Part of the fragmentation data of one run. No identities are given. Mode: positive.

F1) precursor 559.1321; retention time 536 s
|mz|RA %|
|-----|-----|
|224.0701|2|
|559.1324|100|

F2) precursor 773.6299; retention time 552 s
|mz|RA %|
|-----|-----|
|184.0738|100|
|185.0778|12|
|195.0045|19|
|771.5158|5|
|773.6350|5|

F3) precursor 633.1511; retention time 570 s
|mz|RA %|
|-----|-----|
|226.9549|2|
|633.1500|100|

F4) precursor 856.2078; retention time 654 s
|mz|RA %|
|-----|-----|
|216.9232|10|
|226.9511|20|
|446.9033|8|
|853.5777|6|
|856.2084|100|

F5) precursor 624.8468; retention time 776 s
|mz|RA %|
|-----|-----|
|158.9609|4|
|216.9265|4|
|226.9500|5|
|455.9776|3|
|477.9845|5|
|540.0051|13|
|558.0247|4|
|622.0285|100|
|623.0328|22|

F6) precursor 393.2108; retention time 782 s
|mz|RA %|
|-----|-----|
|90.9781|9|
|158.9646|19|
|226.9532|6|
|393.2099|100|

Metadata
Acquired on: maXis
Method: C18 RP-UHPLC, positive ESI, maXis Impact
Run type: blank
Project: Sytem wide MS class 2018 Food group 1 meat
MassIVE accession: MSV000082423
